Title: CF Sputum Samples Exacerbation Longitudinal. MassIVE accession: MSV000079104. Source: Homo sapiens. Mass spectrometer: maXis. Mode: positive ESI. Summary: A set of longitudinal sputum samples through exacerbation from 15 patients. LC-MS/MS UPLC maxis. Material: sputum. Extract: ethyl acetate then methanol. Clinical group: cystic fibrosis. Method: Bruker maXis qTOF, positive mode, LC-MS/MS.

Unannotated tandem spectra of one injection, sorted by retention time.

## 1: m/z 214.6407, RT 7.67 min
mz=95.026 int=0.320, mz=100.973 int=0.453, mz=102.970 int=0.207, mz=126.041 int=0.287, mz=128.983 int=0.087, mz=131.003 int=1.000, mz=142.979 int=0.260, mz=149.011 int=0.547, mz=151.942 int=0.347, mz=157.105 int=0.333, mz=159.069 int=0.293, mz=173.035 int=0.387, mz=176.849 int=0.100, mz=182.026 int=0.180

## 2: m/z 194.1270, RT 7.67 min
mz=95.090 int=0.327, mz=98.978 int=0.399, mz=100.991 int=0.320, mz=109.101 int=0.327, mz=110.976 int=0.307, mz=112.992 int=0.418, mz=131.005 int=1.000, mz=149.015 int=0.627, mz=149.061 int=0.379, mz=151.932 int=0.399, mz=157.142 int=0.333, mz=172.120 int=0.392, mz=179.967 int=0.386, mz=180.903 int=0.333

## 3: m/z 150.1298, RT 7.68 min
mz=118.068 int=0.038, mz=120.082 int=0.178, mz=134.098 int=0.490, mz=135.106 int=1.000, mz=136.109 int=0.100, mz=150.129 int=0.105

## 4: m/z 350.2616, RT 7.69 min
mz=109.112 int=0.448, mz=130.999 int=0.427, mz=203.172 int=0.420, mz=221.223 int=0.441, mz=223.051 int=0.727, mz=231.145 int=1.000, mz=239.237 int=0.497, mz=267.133 int=0.455, mz=284.876 int=0.448, mz=295.196 int=0.448, mz=296.192 int=0.490, mz=304.882 int=0.644, mz=313.207 int=0.699, mz=350.261 int=0.427

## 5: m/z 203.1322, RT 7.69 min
mz=98.977 int=0.674, mz=112.992 int=0.447, mz=118.967 int=0.364, mz=131.001 int=1.000, mz=133.985 int=0.394, mz=135.971 int=0.341, mz=144.097 int=0.394, mz=149.016 int=0.477, mz=153.967 int=0.439, mz=160.970 int=0.500, mz=174.993 int=0.341, mz=178.991 int=0.356, mz=179.132 int=0.515, mz=191.947 int=0.462

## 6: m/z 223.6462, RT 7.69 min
mz=98.975 int=0.309, mz=109.102 int=0.372, mz=112.990 int=0.351, mz=124.038 int=0.309, mz=131.002 int=1.000, mz=134.938 int=0.452, mz=140.960 int=0.287, mz=153.023 int=0.319, mz=154.121 int=0.303, mz=155.974 int=0.292, mz=158.965 int=0.378, mz=176.985 int=0.303, mz=181.986 int=0.335, mz=185.054 int=0.388

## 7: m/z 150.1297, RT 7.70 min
mz=106.066 int=0.086, mz=120.082 int=0.176, mz=122.097 int=0.031, mz=134.098 int=0.541, mz=135.106 int=1.000, mz=136.108 int=0.094, mz=150.129 int=0.147

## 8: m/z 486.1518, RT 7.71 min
mz=140.968 int=0.286, mz=349.175 int=0.298, mz=352.141 int=0.302, mz=360.874 int=0.365, mz=392.111 int=0.298, mz=429.095 int=1.000, mz=430.097 int=0.302, mz=431.089 int=0.328, mz=447.107 int=0.895, mz=447.248 int=0.281, mz=449.108 int=0.853, mz=463.132 int=0.382, mz=464.134 int=0.428, mz=465.133 int=0.307

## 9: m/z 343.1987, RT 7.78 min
mz=110.976 int=0.316, mz=111.121 int=0.306, mz=123.036 int=0.322, mz=126.986 int=0.337, mz=128.965 int=0.357, mz=153.021 int=0.306, mz=186.929 int=0.332, mz=205.060 int=0.383, mz=221.052 int=0.541, mz=232.114 int=0.326, mz=241.080 int=0.464, mz=246.090 int=0.337, mz=298.904 int=0.393, mz=343.196 int=1.000

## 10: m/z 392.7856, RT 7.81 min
mz=149.025 int=0.630, mz=167.033 int=0.225, mz=187.864 int=0.221, mz=271.189 int=0.218, mz=295.201 int=0.263, mz=300.989 int=0.214, mz=303.213 int=0.235, mz=312.909 int=0.298, mz=313.202 int=0.225, mz=319.201 int=0.208, mz=321.217 int=0.221, mz=325.215 int=1.000, mz=340.241 int=0.325, mz=370.882 int=0.218

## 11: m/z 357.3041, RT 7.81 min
mz=95.090 int=0.196, mz=98.074 int=0.269, mz=131.008 int=0.233, mz=135.117 int=0.327, mz=203.056 int=0.244, mz=255.179 int=0.196, mz=265.246 int=0.236, mz=291.168 int=0.215, mz=304.893 int=0.222, mz=313.212 int=0.222, mz=317.173 int=0.204, mz=319.199 int=0.404, mz=321.210 int=0.244, mz=337.208 int=1.000

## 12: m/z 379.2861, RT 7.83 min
mz=107.967 int=0.275, mz=159.122 int=0.261, mz=184.075 int=0.261, mz=204.897 int=0.315, mz=276.893 int=0.293, mz=282.111 int=0.248, mz=298.897 int=0.342, mz=299.909 int=0.270, mz=315.297 int=0.293, mz=319.195 int=1.000, mz=320.196 int=0.275, mz=336.116 int=0.293, mz=337.210 int=0.635, mz=338.210 int=0.261
